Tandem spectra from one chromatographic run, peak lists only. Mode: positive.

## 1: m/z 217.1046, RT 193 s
m_z: [133.9530,134.9995,154.1325,161.0757,172.0269,173.9937,176.0444,198.9658,199.9954]
h: [54,999,48,69,32,111,68,44,49]

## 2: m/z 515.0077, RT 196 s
m_z: [104.9923,186.9949,268.9980]
h: [380,999,511]

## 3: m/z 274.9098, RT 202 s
m_z: [95.0057,97.0617,108.9387,111.0112,138.9458,163.0337,177.0084,178.9389,190.8391,191.9362,193.0119,230.9852,261.1021]
h: [596,101,129,639,113,36,293,207,70,112,999,85,279]

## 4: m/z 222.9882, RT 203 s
m_z: [134.0296,140.9502,162.9456,163.9439,177.0656,205.0329,205.9246,209.0310]
h: [98,144,999,771,105,186,45,41]

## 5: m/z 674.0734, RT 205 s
m_z: [142.0321,162.9926,192.9665,219.9776,222.9356,235.9850,249.0166,251.0324,277.0118,279.0273,295.0222,305.9729,306.9805,322.9857,323.0191,324.0072,369.0051,370.0129]
h: [52,122,82,120,224,66,124,84,999,172,123,109,51,114,950,96,277,57]

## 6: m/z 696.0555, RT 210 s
m_z: [125.0688,230.9623,244.9177,257.0197,257.9671,261.9444,267.0411,269.0196,270.0275,284.0676,303.0073,303.9550,344.9736,345.0079,345.9892,346.9973,390.9871,422.9590]
h: [38,68,346,65,57,47,64,56,46,133,57,47,45,42,79,110,999,64]

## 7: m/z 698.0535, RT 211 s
m_z: [232.9599,244.9174,246.9155,259.0176,259.9652,263.9424,267.0408,271.0168,284.0673,305.0045,346.9705,347.0050,347.9862,348.9946,390.9868,391.9892,392.9849,424.9564]
h: [71,82,367,61,55,51,61,51,145,45,50,53,70,92,158,47,999,63]

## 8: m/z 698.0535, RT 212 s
m_z: [390.9154,391.9788,392.9447,424.8790,611.0401,623.0873,653.0565,680.2166]
h: [227,126,999,50,36,30,31,87]

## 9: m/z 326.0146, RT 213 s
m_z: [146.9814,153.0699,162.0499,168.9633,184.9372,206.0546,206.9191,211.0936,228.0367,233.0362,244.0106]
h: [127,50,87,458,999,182,34,51,175,66,391]

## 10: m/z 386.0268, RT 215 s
m_z: [135.0127,173.9922,235.0072,250.0803,251.0442,254.1914,255.8852,257.1265,268.9820,287.9871,304.2383,312.7950,325.9895,326.8770,341.9607,367.3210,368.0791,368.9790]
h: [109,999,125,406,753,134,152,89,100,637,207,126,101,401,879,539,471,146]

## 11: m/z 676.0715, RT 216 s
m_z: [164.9906,194.9643,221.9756,224.9335,237.9832,245.0589,251.0149,253.0306,277.0115,279.0095,281.0254,297.0208,307.9705,323.0187,324.9874,325.0172,326.0054,371.0026]
h: [124,85,113,215,63,59,112,79,270,999,159,99,130,248,122,914,114,287]

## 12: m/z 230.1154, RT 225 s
m_z: [98.1342,103.0346,119.1252,142.1479,144.1190,154.8968,155.9850,170.0688,171.9971,182.1799,185.2370,187.1904,188.1442,198.1721,200.0424,212.2061,213.1671,228.0149]
h: [90,49,57,582,113,107,322,123,111,60,158,129,52,481,103,999,316,121]

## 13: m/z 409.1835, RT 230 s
m_z: [144.9182,227.9872,235.0897,243.9451,262.0449,265.9513,278.9943,298.9861,306.0862,349.0316,350.0693,351.0005,365.1159,373.0836,377.1619,379.0314,391.1799,409.1877]
h: [19,32,16,132,14,19,14,25,16,31,45,17,49,14,14,19,126,999]

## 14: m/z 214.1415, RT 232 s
m_z: [114.0242,124.0691,135.0992,139.1314,144.0954,154.1125,158.1331,161.1075,169.1521,172.9225,178.0498,179.0628,181.1555,183.0877,190.1602,196.1221,197.0750]
h: [69,58,117,63,263,130,785,54,159,104,41,112,71,109,115,989,999]

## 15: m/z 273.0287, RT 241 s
m_z: [147.0121,160.9373,168.0152,179.0353,241.0996,242.9900,255.1133,273.0294]
h: [56,999,32,170,36,45,133,401]

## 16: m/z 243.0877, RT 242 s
m_z: [110.1099,123.0705,138.8247,154.1280,158.8739,160.8734,168.1153,169.1201,182.0384,183.1732,187.0392,198.1193,199.1870,207.0531,211.1996,215.1364,225.1722,226.1305]
h: [83,124,146,175,127,113,160,136,88,144,91,768,398,139,116,122,999,450]

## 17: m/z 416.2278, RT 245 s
m_z: [113.0442,128.0814,142.0755,188.0694,268.9070,286.2138,287.0965,316.2658,344.1570,356.0981,358.2158,370.3304,371.8487,380.3863,384.2565,398.1216,399.2089,416.2307]
h: [165,166,202,236,106,193,162,175,490,92,110,721,222,97,100,695,253,999]

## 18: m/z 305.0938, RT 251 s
m_z: [195.1263,205.1180,217.0720,221.1491,222.8276,245.0609,246.0501,260.8637,273.0580,287.2689]
h: [100,32,51,37,39,999,103,53,905,264]

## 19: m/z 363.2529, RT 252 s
m_z: [104.9923,128.0707,130.0857,136.0610,144.9275,149.0232,160.9006,173.0013,200.8654,207.0151,217.9981,229.9786,235.0751,236.1066,245.0699,302.1519,305.0928,363.2496]
h: [280,180,138,61,223,436,82,66,62,63,477,59,253,999,65,81,194,129]

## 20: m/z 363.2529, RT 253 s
m_z: [99.0603,148.9361,207.0354,229.9171,236.1373,247.0316,265.0679,276.0080,280.8374,301.0948,305.1252,317.2267,319.0461,319.9294,331.1900,345.1185,346.0884,354.9735]
h: [321,210,83,81,64,999,182,104,161,31,560,45,169,32,43,247,111,33]

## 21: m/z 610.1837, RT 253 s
m_z: [147.0650,149.0448,167.0559,221.0841,225.0428,239.0949,266.9991,268.9763,281.0509,285.0094,299.0614,326.9653,339.0370,344.9763,355.0697,400.9843,415.0364,418.9962]
h: [35,540,72,616,89,251,166,47,354,999,367,39,49,180,998,339,64,103]

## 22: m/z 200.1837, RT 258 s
m_z: [85.1011,99.9656,116.1066,137.1033,147.0995,154.1824,156.0195,158.0503,159.0413,165.1775,168.1885,171.1580,172.1231,182.1789,183.1448,197.1852]
h: [63,35,56,31,99,66,68,178,85,122,105,150,66,642,999,131]

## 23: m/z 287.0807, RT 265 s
m_z: [177.0498,196.0725,226.9369,255.2286,259.0059,269.1525,270.0907]
h: [999,46,202,39,90,486,50]

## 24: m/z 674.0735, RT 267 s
m_z: [142.0320,162.9925,192.9661,219.9772,222.9353,235.9839,249.0162,251.0319,266.9901,277.0115,279.0272,295.0218,305.9726,322.9861,323.0186,324.0074,369.0047,370.0117]
h: [50,117,65,128,195,64,128,74,62,999,176,114,120,102,944,93,272,60]

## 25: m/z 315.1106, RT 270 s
m_z: [104.9344,117.1014,173.1394,187.0832,195.1455,213.1115,225.2214,227.1702,229.9804,241.0970,244.2330,255.0667,257.0027,269.1407,270.9161,283.1084,297.1548,298.2121]
h: [125,459,103,340,107,105,145,194,345,429,168,469,369,347,343,281,999,221]

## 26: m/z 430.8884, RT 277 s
m_z: [208.8885,211.0129,318.9136,320.8982,412.9963]
h: [105,46,520,999,40]

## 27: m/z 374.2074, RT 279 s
m_z: [228.0686,274.0966,286.1378,304.0816,356.1560,357.1750]
h: [82,34,256,891,999,98]

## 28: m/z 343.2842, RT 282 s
m_z: [100.9712,118.9803,197.1370,203.1856,225.1489,231.1125,240.2480,243.0474,255.1151,261.2083,269.2216,273.0721,281.0088,284.7802,297.1483,299.0037,325.1419,326.1187]
h: [150,291,109,153,125,817,940,767,311,124,125,139,106,196,183,185,999,473]

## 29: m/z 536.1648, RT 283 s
m_z: [147.0661,149.0447,167.0550,221.0840,223.0633,225.0427,239.0947,281.0508,299.0613,326.9656,341.0174,344.9763,359.0278,415.0359]
h: [37,596,141,130,115,37,51,876,999,74,108,250,179,501]

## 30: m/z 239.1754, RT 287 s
m_z: [89.0707,133.0685,157.1206,163.0888,167.1620,177.1929,179.1754,180.1088,181.1533,183.1266,193.1236,194.9948,197.1517,197.9392,203.1836,207.1480,211.2043,221.1371]
h: [44,323,115,125,47,58,134,52,41,88,124,141,39,40,162,80,59,999]

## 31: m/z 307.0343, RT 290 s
m_z: [126.9778,181.0597,193.1039,195.0477,216.9967,222.0229,233.2052,244.8689,247.1422,247.9001,248.8634,251.2058,261.2326,263.0440,271.2178,272.1339,288.1358,289.1606]
h: [170,999,50,119,67,100,60,242,56,43,44,49,111,57,102,43,44,562]

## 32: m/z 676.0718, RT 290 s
m_z: [142.0322,164.9904,221.9753,224.9335,237.9825,251.0147,253.0295,277.0113,279.0092,281.0258,297.0204,307.9695,308.9804,323.0188,325.0167,326.0049,371.0024,372.0092]
h: [48,85,99,193,77,101,79,258,999,171,93,110,55,212,924,110,351,73]

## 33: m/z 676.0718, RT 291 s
m_z: [325.0323,326.0257,369.0567,370.0845,370.9799,372.1327,402.9372,547.1580,657.8680]
h: [177,41,147,61,999,31,37,33,59]

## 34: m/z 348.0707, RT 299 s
m_z: [135.9724,330.0179,331.0139]
h: [999,162,44]

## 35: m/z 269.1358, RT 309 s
m_z: [186.9446,195.1292,223.1890,227.1243,233.2506,237.1126,241.2613,251.1007,252.1125]
h: [94,35,78,33,119,361,46,999,53]

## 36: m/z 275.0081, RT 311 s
m_z: [95.0119,113.0151,151.0614,162.9459,165.1547,176.9604,186.0423,204.9549,215.0470,217.7639,228.1139,229.2115,243.0049,244.8554,247.2104,256.2305,257.0972,258.0137]
h: [39,36,36,131,62,65,31,34,99,31,56,113,36,119,93,141,351,999]

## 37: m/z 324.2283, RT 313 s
m_z: [142.1436,186.1124,210.0785,212.1027,254.0895,256.1550,280.1771,306.2886,307.0403]
h: [56,72,182,765,999,208,82,110,42]

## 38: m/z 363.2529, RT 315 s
m_z: [99.0778,149.0275,187.0456,207.1669,244.1992,247.0664,265.1018,275.1605,276.0431,280.9763,301.0034,303.2314,305.0645,319.1126,345.1814,346.0461]
h: [259,186,31,70,30,999,172,87,54,101,35,40,63,61,217,165]

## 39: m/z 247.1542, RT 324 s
m_z: [109.1304,113.0731,124.0612,131.0579,135.1460,151.1529,173.2053,175.2107,187.1180,189.0605,191.1749,200.9622,205.1291,211.2157,215.0049,219.1382,229.1201,230.1229]
h: [70,294,333,731,62,47,60,53,145,999,133,55,216,157,927,182,865,162]

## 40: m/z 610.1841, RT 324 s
m_z: [147.0646,149.0444,167.0549,221.0838,225.0401,239.0947,266.9986,268.9762,281.0506,285.0090,299.0613,344.9763,355.0694,400.9841,415.0348,418.9945]
h: [30,499,86,619,42,292,145,41,374,999,370,165,983,244,80,148]

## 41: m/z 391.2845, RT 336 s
m_z: [113.0904,148.9698,167.0528,260.9854,279.1490,373.1421,374.1541]
h: [299,881,161,270,999,38,45]

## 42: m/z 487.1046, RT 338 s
m_z: [184.1756,185.1719,403.2841,407.1431,412.2391,424.3681,425.0696,427.1208,428.3736,429.4070,431.2659,441.7688,444.1445,451.1494,454.2686,469.3647,470.3377,478.3042]
h: [448,238,151,150,110,196,138,426,221,180,159,181,144,170,227,999,212,584]

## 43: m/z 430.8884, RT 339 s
m_z: [208.8894,210.9530,318.8966,320.8973,413.2234]
h: [108,31,479,999,34]

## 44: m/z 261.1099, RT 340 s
m_z: [123.0216,144.0432,145.0310,159.1238,161.0005,163.0440,172.1974,183.0342,186.7766,201.1027,203.0768,215.0381,217.0084,225.1531,229.1483,233.2016,243.0859,244.0970]
h: [78,227,165,72,79,119,166,85,82,153,100,149,136,117,158,126,999,207]

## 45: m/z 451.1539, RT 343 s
m_z: [319.1316,337.0985,357.0636,369.0668,377.1019,387.1091,389.9361,391.0511,391.9449,392.9214,394.0778,395.1546,406.1423,407.0209,415.1013,419.2591,433.0778,434.1906]
h: [34,85,44,78,45,449,36,115,51,49,131,999,42,102,85,66,686,148]

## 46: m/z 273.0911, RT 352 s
m_z: [147.0884,153.0761,160.9994,185.2316,187.1439,190.9883,199.2241,201.1225,203.0819,213.1578,215.0034,217.2608,230.0585,231.1839,231.9670,241.2230,255.2361,256.1562]
h: [78,61,64,90,68,89,81,104,62,113,134,105,58,93,55,91,999,148]

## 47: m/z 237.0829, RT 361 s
m_z: [167.1202,177.1469,191.1705,193.0985,194.9892,209.1612,219.1664,220.1208]
h: [75,76,62,105,999,31,292,76]

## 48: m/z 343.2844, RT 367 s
m_z: [101.0911,118.9978,145.1524,225.0633,231.1345,239.1893,240.2114,243.0486,255.1247,269.0616,275.0598,283.0807,287.1332,297.2227,299.2861,311.1519,325.0959,326.1348]
h: [39,41,39,73,211,41,289,999,42,50,82,106,64,45,162,72,500,127]

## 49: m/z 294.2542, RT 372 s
m_z: [154.0477,195.2403,224.1238,276.2470,277.2255]
h: [237,80,999,113,74]

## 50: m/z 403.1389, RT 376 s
m_z: [114.0537,263.1328,283.2226,284.3196,301.2989,329.2599,339.6902,340.8391,342.9897,343.8399,347.1685,357.3569,359.0096,361.2186,367.2841,368.2353,385.1853,386.2955]
h: [57,63,341,227,108,120,58,93,150,49,58,66,128,57,101,58,999,160]

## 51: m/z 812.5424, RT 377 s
m_z: [207.9918,244.2820,454.3582,605.7107,627.6451,670.6178,680.1442,699.0579,714.6136,725.6545,737.0486,750.0958,750.9452,754.1288,782.8484,794.5435,795.4696,803.1716]
h: [999,66,174,643,720,133,94,94,549,971,89,124,68,63,76,311,125,159]

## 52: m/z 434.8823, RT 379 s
m_z: [208.9261,210.9356,320.9119,322.9121,324.9572,378.1710,416.2498,417.2213]
h: [39,106,389,999,322,66,34,85]

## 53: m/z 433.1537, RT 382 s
m_z: [208.9720,210.9537,226.9334,279.0920,318.9095,320.9018,322.8988,377.0917,415.2114]
h: [76,90,72,65,130,999,716,280,52]

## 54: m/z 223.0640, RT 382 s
m_z: [105.0336,145.0647,164.9573,205.1017,207.0321,209.0113,223.0639]
h: [723,74,24,39,634,413,999]

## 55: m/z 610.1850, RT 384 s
m_z: [149.0448,221.0840,239.0947,266.9976,281.0504,285.0093,299.0613,344.9760,355.0696,400.9842,415.0369,418.9980]
h: [170,274,104,46,160,261,190,41,999,121,99,50]

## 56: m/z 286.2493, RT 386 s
m_z: [97.0050,100.0758,171.1490,177.0672,235.0517,269.2331]
h: [35,183,830,999,32,45]

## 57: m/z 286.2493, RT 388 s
m_z: [171.1736,177.0680,227.0106,254.9816,259.1585,269.1435,270.1340]
h: [999,448,32,32,45,949,38]

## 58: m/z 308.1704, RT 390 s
m_z: [151.0493,152.1066,168.0763,224.9787,238.0792,238.1546,266.9885,290.1746]
h: [37,73,73,83,999,137,151,106]

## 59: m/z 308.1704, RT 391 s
m_z: [99.0795,101.0927,115.0724,117.1012,210.2195,226.1766,230.2119,233.0387,238.1102,245.9392,248.1634,250.1314,266.0983,266.9771,272.3106,276.1940,290.1690,291.1402]
h: [154,92,45,128,63,115,46,400,999,200,63,58,49,160,115,175,803,305]

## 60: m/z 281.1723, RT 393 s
m_z: [105.0509,125.1082,127.1339,135.1326,155.0973,182.1780,183.1964,199.1183,205.2078,207.1149,221.9998,223.0416,239.0881,245.2763,249.1640,253.1396,263.1833,264.2000]
h: [209,38,37,45,35,140,106,89,33,61,93,47,31,207,335,51,999,97]

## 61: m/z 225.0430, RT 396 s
m_z: [55.0392,81.0952,99.0976,105.0878,109.1261,111.0927,143.0636,151.0676,153.0582,165.0403,169.0665,179.1506,189.1198,197.1225,207.0709,208.9036]
h: [64,89,68,72,76,48,36,101,394,84,51,119,265,81,999,876]

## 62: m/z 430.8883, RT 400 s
m_z: [208.9152,210.9891,318.9112,320.8942,413.1630]
h: [115,51,535,999,45]

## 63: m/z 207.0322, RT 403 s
m_z: [105.1180,109.1408,121.1513,123.1618,129.1287,136.9699,147.0626,149.0576,151.1870,163.1255,166.0195,179.0880,189.1237,191.0521,193.1350,203.1757,203.9872]
h: [50,31,51,72,112,40,143,135,88,34,33,49,999,66,222,56,95]

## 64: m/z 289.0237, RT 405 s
m_z: [83.1169,106.0535,107.1053,112.9898,147.1583,159.0790,177.0732,224.8719,227.1727,229.2112,233.1833,243.2283,245.2116,247.3009,253.1499,257.2245,271.2535,272.1703]
h: [105,588,222,525,338,995,561,164,331,317,156,257,134,258,172,106,999,118]

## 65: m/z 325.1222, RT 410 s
m_z: [100.1121,105.0336,180.1746,208.1693,226.1798,247.0756,265.9893,308.2580,325.1237]
h: [110,999,37,473,493,31,47,322,128]

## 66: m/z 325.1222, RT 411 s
m_z: [105.0163,208.1920,221.2240,226.1498,233.1348,265.1315,279.1955,281.1477,289.1850,293.2736,297.2375,307.2635,308.2883]
h: [999,204,37,98,36,65,56,56,55,45,45,330,828]

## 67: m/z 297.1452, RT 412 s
m_z: [219.0848,235.0954,237.0131,251.1082,256.0510,261.1429,279.1479,280.1632]
h: [36,62,51,43,43,114,999,71]

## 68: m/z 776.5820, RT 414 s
m_z: [184.0786,437.1516,446.0150,591.7533,643.7068,656.4867,674.1918,700.2817,701.2355,711.1357,719.3542,741.1525,747.2540,753.4880,757.4631,758.5745,760.0802,770.4205]
h: [290,139,215,999,171,182,231,257,295,134,144,254,119,211,166,902,226,237]

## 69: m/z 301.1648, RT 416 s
m_z: [173.1471,189.1235,218.8930,227.0381,239.0078,241.1104,242.1570,242.9332,245.0165,255.0852,256.7388,259.1549,259.9310,265.1315,269.1662,273.1243,283.0882,284.2347]
h: [57,47,75,99,52,212,60,52,96,82,205,96,88,90,92,47,999,132]

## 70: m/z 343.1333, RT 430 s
m_z: [105.0747,119.0468,221.1301,223.0811,231.2047,240.2766,243.1500,281.0451,283.2057,285.0729,287.1884,307.2605,315.1333,325.1335,326.1022]
h: [165,56,345,83,112,151,259,35,63,30,99,67,42,999,759]

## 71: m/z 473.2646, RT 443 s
m_z: [192.9704,354.8134,387.8559,396.9841,403.4488,411.0052,412.9313,415.2699,417.2142,422.0883,422.7050,429.0335,432.2750,441.2217,455.1141,456.1011,464.2874,464.9579]
h: [81,111,90,120,88,148,246,194,97,81,75,133,175,118,999,390,100,129]

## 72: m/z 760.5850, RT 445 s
m_z: [183.9809,280.9599,282.0295,283.0896,431.0775,503.1419,504.1596,505.2557,506.1428,575.5812,606.6058,642.9160,697.6049,700.7128,702.5187,725.4333,742.2026,743.1892]
h: [868,717,212,359,509,347,325,999,263,467,562,202,200,185,218,220,494,964]

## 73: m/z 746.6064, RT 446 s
m_z: [184.0098,339.2720,547.3839,561.7194,592.6216,605.6270,628.3877,667.3683,683.1992,686.2593,687.1799,688.4646,701.2416,708.0110,720.1100,728.1865,729.6178,737.1743]
h: [999,68,76,58,50,179,61,53,67,119,73,99,61,57,50,315,238,65]

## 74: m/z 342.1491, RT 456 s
m_z: [105.0759,221.0871,324.1056,325.0833]
h: [148,41,124,999]

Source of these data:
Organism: Homo sapiens
MS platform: LTQ Orbitrap Velos
Study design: Human Calu-3 lung cells were infected with pandemic H1N1 influenza virus (Cal04) or mock-infected, and lipids were profiled over a time course. Five biological replicates per condition and time point were collected.
Sample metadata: treatment: mock infection; extract: MPLEx chloroform/methanol, organic phase (lipids); time: 36 h; material: cultured lung cells, lipid extract; method: lipidomics LC-MS/MS, positive mode, C18 column, LTQ Orbitrap Velos; strain: Calu-3
Project: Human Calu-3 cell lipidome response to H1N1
